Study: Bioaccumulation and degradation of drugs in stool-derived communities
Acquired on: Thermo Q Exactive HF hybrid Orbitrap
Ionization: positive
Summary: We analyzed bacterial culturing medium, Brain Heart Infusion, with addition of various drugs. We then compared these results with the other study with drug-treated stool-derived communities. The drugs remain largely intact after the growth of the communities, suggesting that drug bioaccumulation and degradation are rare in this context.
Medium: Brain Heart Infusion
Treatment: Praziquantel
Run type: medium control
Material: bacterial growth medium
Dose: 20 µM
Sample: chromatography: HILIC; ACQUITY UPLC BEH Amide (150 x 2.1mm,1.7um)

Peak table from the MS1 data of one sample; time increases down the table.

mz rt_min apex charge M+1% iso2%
213.102 0.72 1.3e6 - - -
263.999 0.72 1.1e6 - - -
331.915 0.72 8.4e5 - - -
309.156 0.72 8.2e5 - - -
120.066 0.72 8.1e5 - - -
103.131 0.72 7.0e5 - - -
301.176 0.72 6.4e5 - - -
547.280 0.72 6.1e5 - - -
296.033 0.72 5.3e5 - - -
224.139 0.72 5.3e5 - - -
191.139 0.72 4.8e5 - - -
278.014 0.72 4.4e5 - - -
430.201 0.72 3.5e5 - - -
196.097 0.72 3.3e5 - - -
227.139 0.73 4.8e6 - - -
241.170 0.73 2.2e6 1 13 -
370.234 0.73 1.6e6 - - -
201.123 0.73 1.5e6 - - -
159.113 0.73 1.5e6 - - -
114.092 0.73 1.4e6 - - -
186.981 0.73 1.4e6 - - -
342.075 0.73 1.1e6 - - -
198.113 0.73 9.9e5 - - -
236.095 0.73 8.8e5 - - -
301.048 0.73 8.6e5 - - -
177.102 0.73 7.6e5 - - -
237.123 0.73 6.9e5 - - -
70.066 0.73 6.3e5 - - -
119.090 0.73 5.9e5 - - -
282.145 0.73 5.5e5 - - -
529.266 0.73 4.7e5 - - -
280.166 0.73 4.3e5 - - -
241.027 0.73 4.2e5 - - -
103.956 0.73 4.0e5 - - -
512.259 0.73 3.9e5 - - -
200.165 0.73 3.7e5 - - -
176.118 0.73 3.4e5 - - -
148.060 0.73 3.3e5 - - -
114.055 0.74 2.2e6 - - -
132.066 0.74 7.4e5 - - -
291.134 0.74 7.2e5 - - -
156.066 0.74 4.0e6 1 9 -
174.076 0.74 2.0e6 - - -
296.135 0.74 9.6e5 - - -
296.069 0.74 6.1e5 - - -
143.959 0.74 4.0e5 - - -
226.012 0.74 4.0e5 - - -
511.255 0.75 1.2e6 - - -
141.074 0.75 7.9e5 - - -
288.134 0.75 7.6e5 - - -
266.150 0.75 4.2e5 - - -
283.165 0.75 3.9e5 - - -
110.522 0.76 4.9e5 - - -
439.132 0.76 4.2e5 - - -
387.203 0.76 3.9e5 - - -
112.076 0.76 3.4e5 - - -
180.990 0.76 1.7e6 - - -
291.155 0.76 1.6e6 - - -
200.996 0.76 9.7e5 - - -
287.889 0.76 8.1e5 - - -
141.983 0.76 5.5e5 - - -
140.996 0.76 4.9e5 - - -
376.059 0.76 4.2e5 - - -
345.079 0.76 4.0e5 - - -
305.900 0.76 3.7e5 - - -
227.154 0.77 3.9e6 1 16 -
158.081 0.77 2.2e6 1 8 -
180.102 0.77 9.9e5 - - -
261.145 0.77 8.9e5 - - -
247.107 0.77 8.4e5 - - -
235.108 0.77 7.9e5 - - -
224.012 0.77 7.3e5 - - -
212.092 0.77 6.6e5 - - -
89.507 0.77 6.2e5 - - -
425.972 0.77 5.1e5 - - -
109.023 0.77 5.1e5 - - -
270.181 0.77 4.2e5 - - -
205.170 0.78 4.5e6 1 13 -
138.995 0.78 2.8e6 - - -
79.035 0.78 1.9e6 - - -
328.915 0.78 1.5e6 - - -
359.266 0.78 7.6e5 - - -
252.123 0.78 6.9e5 - - -
223.988 0.78 6.5e5 - - -
169.977 0.78 4.5e5 - - -
111.056 0.78 3.9e5 - - -
176.092 0.78 2.2e6 - - -
111.021 0.78 8.1e5 - - -
95.061 0.78 6.5e5 - - -
269.113 0.78 5.7e5 - - -
280.181 0.78 4.8e5 - - -
351.156 0.78 3.5e5 - - -
97.969 0.79 1.2e6 - - -
317.030 0.79 1.0e6 - - -
455.287 0.79 5.4e5 - - -
335.033 0.79 4.6e5 - - -
92.037 0.79 4.2e5 - - -
175.119 0.79 3.6e5 - - -
257.150 0.80 2.4e6 1 11 -
168.113 0.80 2.0e6 - - -
159.969 0.80 1.9e6 - - -
130.086 0.80 1.9e6 - - -
197.092 0.80 1.8e6 1 10 -
118.065 0.80 1.8e6 1 12 -
113.964 0.80 1.7e6 - - -
336.190 0.80 1.4e6 - - -
321.070 0.80 1.4e6 - - -
280.043 0.80 1.4e6 - - -
441.271 0.80 1.4e6 1 19 -
139.988 0.80 1.3e6 - - -
493.266 0.80 1.1e6 1 26 -
211.127 0.80 1.1e6 - - -
255.134 0.80 1.1e6 - - -
238.107 0.80 1.0e6 - - -
210.113 0.80 8.6e5 - - -
327.155 0.80 8.0e5 - - -
181.988 0.80 7.4e5 - - -
168.066 0.80 6.8e5 - - -
358.057 0.80 6.7e5 - - -
279.133 0.80 6.3e5 - - -
246.134 0.80 5.9e5 - - -
319.140 0.80 5.1e5 - - -
236.053 0.80 4.5e5 - - -
252.134 0.80 4.1e5 - - -
339.155 0.80 3.8e5 - - -
287.160 0.80 3.8e5 - - -
352.163 0.80 3.7e5 - - -
237.135 0.80 3.5e5 - - -
439.984 0.80 3.4e5 - - -
80.025 0.80 4.7e6 - - -
98.512 0.80 2.9e6 - - -
110.065 0.80 2.4e6 - - -
437.117 0.80 1.4e6 1 29 -
234.134 0.80 8.4e5 - - -
70.066 0.80 8.0e5 - - -
194.104 0.80 6.6e5 - - -
178.086 0.80 4.1e5 - - -
303.155 0.80 3.4e5 - - -
327.134 0.80 3.4e5 - - -
123.097 0.81 5.1e5 - - -
478.143 0.81 3.6e5 - - -
80.025 0.82 3.8e6 - - -
423.103 0.82 9.1e5 - - -
129.066 0.82 8.7e5 - - -
267.132 0.82 6.1e5 - - -
366.200 0.82 5.3e5 - - -
396.213 0.82 5.1e5 - - -
153.102 0.82 4.5e5 - - -
536.106 0.82 4.4e5 - - -
464.128 0.82 4.1e5 - - -
200.085 0.82 3.9e5 - - -
268.130 0.82 3.8e5 - - -
271.165 0.82 1.2e6 1 14 -
79.035 0.82 1.1e6 - - -
245.150 0.83 1.7e6 - - -
61.040 0.83 1.4e6 - - -
266.165 0.83 1.3e6 1 23 -
113.035 0.83 1.0e6 - - -
340.059 0.83 9.3e5 - - -
241.118 0.83 4.1e5 - - -
249.006 0.83 3.6e5 - - -
344.218 0.84 3.0e6 1 17 -
299.033 0.84 1.6e6 1 16 -
277.140 0.84 1.2e6 - - -
480.155 0.84 1.0e6 1 21 -
466.141 0.84 8.8e5 1 33 -
143.082 0.84 7.2e5 - - -
192.077 0.84 7.1e5 - - -
328.177 0.84 6.3e5 - - -
255.171 0.84 5.3e5 - - -
294.054 0.84 5.1e5 - - -
274.274 0.84 3.9e5 - - -
214.107 0.84 3.8e5 - - -
88.112 0.85 4.8e6 - - -
197.111 0.85 2.9e6 - - -
115.087 0.85 1.9e6 - - -
116.144 0.85 1.5e6 - - -
192.069 0.85 1.3e6 - - -
187.108 0.85 6.5e5 - - -
280.037 0.85 6.1e5 - - -
223.181 0.85 6.0e5 - - -
305.113 0.85 5.7e5 - - -
301.096 0.85 4.0e5 - - -
172.097 0.85 1.7e6 - - -
323.080 0.85 1.7e6 1 14 -
285.017 0.85 1.4e6 - - -
326.043 0.85 1.1e6 - - -
266.090 0.85 1.1e6 - - -
152.071 0.85 1.1e6 - - -
398.022 0.85 9.9e5 1 18 -
79.020 0.85 7.6e5 - - -
130.159 0.85 6.5e5 - - -
337.140 0.85 6.2e5 - - -
239.103 0.85 4.9e5 - - -
520.240 0.85 4.2e5 - - -
179.079 0.85 3.5e5 - - -
328.059 0.86 1.2e6 - - -
477.244 0.86 1.1e6 1 25 -
105.070 0.86 8.6e5 - - -
254.150 0.86 7.2e5 - - -
